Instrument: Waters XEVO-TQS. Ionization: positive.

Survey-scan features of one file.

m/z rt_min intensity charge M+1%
143.159 1.10 2.5e6 - -
113.189 1.10 2.4e6 - -
156.671 1.10 1.8e6 - -
158.720 1.10 1.7e6 - -
223.268 1.14 3.4e6 - -
130.351 1.14 2.9e6 - -
116.199 1.14 2.9e6 - -
140.854 1.14 2.8e6 - -
116.070 1.14 2.7e6 - -
116.775 1.14 2.6e6 - -
295.753 1.14 2.4e6 - -
170.631 1.14 2.2e6 - -
115.878 1.14 1.9e6 - -
129.647 1.14 1.7e6 - -
292.744 1.14 1.7e6 - -
116.647 1.14 1.6e6 - -
221.219 1.17 3.7e6 - -
295.625 1.17 3.3e6 - -
142.967 1.17 3.2e6 - -
296.265 1.17 2.8e6 - -
297.994 1.17 2.3e6 - -
280.450 1.17 2.0e6 - -
296.073 1.21 3.8e6 - -
220.643 1.21 3.7e6 - -
295.945 1.21 3.4e6 - -
296.009 1.21 3.2e6 - -
182.158 1.21 2.5e6 - -
223.076 1.24 4.0e6 - -
195.221 1.24 4.0e6 - -
222.628 1.24 3.9e6 - -
220.707 1.24 3.9e6 - -
222.948 1.24 3.5e6 - -
178.572 1.24 3.4e6 - -
131.504 1.24 3.3e6 - -
222.756 1.24 3.0e6 - -
128.622 1.24 2.9e6 - -
127.213 1.24 2.9e6 - -
222.564 1.24 2.8e6 - -
131.952 1.24 2.5e6 - -
131.888 1.24 2.3e6 - -
133.105 1.24 2.1e6 - -
221.091 1.27 3.9e6 - -
85.907 1.27 3.1e6 - -
177.547 1.27 2.9e6 - -
98.011 1.27 2.6e6 - -
127.021 1.31 3.6e6 - -
194.709 1.31 3.4e6 - -
222.884 1.31 2.9e6 - -
127.277 1.31 2.8e6 - -
82.833 1.31 2.8e6 - -
146.361 1.31 2.8e6 - -
182.094 1.31 2.7e6 - -
112.868 1.31 2.7e6 - -
100.637 1.31 2.6e6 - -
225.189 1.31 2.5e6 - -
142.839 1.31 2.1e6 - -
224.037 1.34 8.8e6 - -
224.165 1.34 8.4e6 - -
223.717 1.34 7.3e6 - -
224.357 1.34 6.5e6 - -
223.653 1.34 6.3e6 - -
224.485 1.34 5.5e6 - -
130.223 1.34 5.1e6 - -
101.341 1.34 4.0e6 - -
221.283 1.34 3.7e6 - -
133.745 1.34 3.7e6 - -
69.192 1.34 3.1e6 - -
85.971 1.34 3.1e6 - -
223.140 1.34 3.0e6 - -
113.317 1.34 2.9e6 - -
113.125 1.34 2.8e6 - -
133.553 1.34 2.8e6 - -
126.829 1.34 2.8e6 - -
224.549 1.34 2.7e6 - -
224.869 1.34 2.3e6 - -
100.573 1.34 2.1e6 - -
220.963 1.38 5.0e6 - -
220.899 1.38 4.5e6 - -
101.149 1.38 4.5e6 - -
117.159 1.38 4.2e6 - -
181.838 1.38 3.5e6 - -
112.228 1.38 3.5e6 - -
83.089 1.38 2.7e6 - -
224.101 1.41 9.9e6 - -
224.229 1.41 9.9e6 - -
223.973 1.41 9.0e6 - -
223.909 1.41 7.8e6 - -
223.781 1.41 6.3e6 - -
224.421 1.41 5.7e6 - -
133.938 1.41 5.3e6 - -
134.258 1.41 4.0e6 - -
134.002 1.41 4.0e6 - -
134.194 1.41 4.0e6 - -
134.322 1.41 3.7e6 - -
134.386 1.41 3.2e6 - -
99.484 1.41 3.1e6 - -
97.947 1.41 3.1e6 - -
97.883 1.41 3.0e6 - -
109.218 1.41 2.9e6 - -
113.573 1.41 2.8e6 - -
223.204 1.41 2.8e6 - -
221.347 1.41 2.7e6 - -
220.579 1.41 2.5e6 - -
132.849 1.41 2.3e6 - -
101.405 1.41 2.2e6 - -
223.845 1.44 7.3e6 - -
134.130 1.44 5.7e6 - -
133.681 1.44 4.5e6 - -
178.892 1.44 2.9e6 - -
174.025 1.44 2.7e6 - -
139.253 1.44 2.1e6 - -
239.149 1.48 9.0e6 - -
238.893 1.48 7.7e6 - -
239.085 1.48 6.7e6 - -
238.637 1.48 6.0e6 - -
239.469 1.48 5.7e6 - -
134.066 1.48 4.7e6 - -
133.873 1.48 4.3e6 - -
83.922 1.48 4.2e6 - -
223.589 1.48 3.6e6 - -
179.084 1.48 3.4e6 - -
150.395 1.48 3.0e6 - -
222.372 1.48 3.0e6 - -
238.957 1.51 1.1e7 - -
239.341 1.51 9.3e6 - -
239.277 1.51 9.0e6 - -
238.765 1.51 8.6e6 - -
239.213 1.51 8.6e6 - -
224.293 1.51 7.9e6 - -
239.021 1.51 7.3e6 - -
238.829 1.51 7.2e6 - -
238.701 1.51 6.7e6 - -
239.405 1.51 6.5e6 - -
220.835 1.51 5.7e6 - -
114.085 1.51 5.4e6 - -
114.021 1.51 5.2e6 - -
113.765 1.51 4.1e6 - -
114.149 1.51 4.0e6 - -
178.508 1.51 3.9e6 - -
100.701 1.51 3.3e6 - -
128.430 1.51 3.2e6 - -
133.617 1.51 3.1e6 - -
138.933 1.51 3.0e6 - -
170.183 1.51 2.0e6 - -
128.238 1.55 8.3e6 - -
114.277 1.55 4.7e6 - -
96.986 1.55 4.5e6 - -
128.558 1.55 4.5e6 - -
113.637 1.55 3.7e6 - -
193.748 1.55 3.6e6 - -
97.178 1.55 3.2e6 - -
97.050 1.55 2.9e6 - -
126.765 1.55 2.7e6 - -
129.583 1.55 2.2e6 - -
227.239 1.58 1.0e8 - -
227.175 1.58 9.2e7 - -
227.046 1.58 9.1e7 - -
226.918 1.58 9.0e7 - -
227.110 1.58 8.8e7 - -
226.982 1.58 8.7e7 - -
226.854 1.58 8.7e7 - -
227.303 1.58 8.3e7 - -
227.367 1.58 8.3e7 - -
227.431 1.58 6.8e7 - -
226.790 1.58 6.7e7 - -
227.495 1.58 6.3e7 - -
226.726 1.58 6.1e7 - -
226.662 1.58 5.0e7 - -
227.559 1.58 3.4e7 - -
226.598 1.58 2.7e7 - -
227.623 1.58 2.6e7 - -
227.687 1.58 2.0e7 - -
228.263 1.58 1.9e7 - -
228.391 1.58 1.8e7 - -
228.007 1.58 1.7e7 - -
228.199 1.58 1.7e7 - -
227.751 1.58 1.6e7 - -
228.135 1.58 1.6e7 - -
228.071 1.58 1.5e7 - -
227.879 1.58 1.4e7 - -
227.943 1.58 1.4e7 - -
227.815 1.58 1.4e7 - -
228.327 1.58 1.3e7 - -
128.110 1.58 7.1e6 - -
87.188 1.58 6.9e6 - -
127.918 1.58 6.9e6 - -
128.174 1.58 6.4e6 - -
127.982 1.58 6.1e6 - -
133.809 1.58 5.3e6 - -
113.829 1.58 4.8e6 - -
100.445 1.58 4.3e6 - -
223.012 1.58 4.2e6 - -
113.701 1.58 4.0e6 - -
132.144 1.58 3.1e6 - -
170.695 1.58 3.0e6 - -
129.199 1.58 2.8e6 - -
131.184 1.61 2.2e7 - -
131.248 1.61 2.1e7 - -
131.312 1.61 1.5e7 - -
131.376 1.61 1.1e7 - -
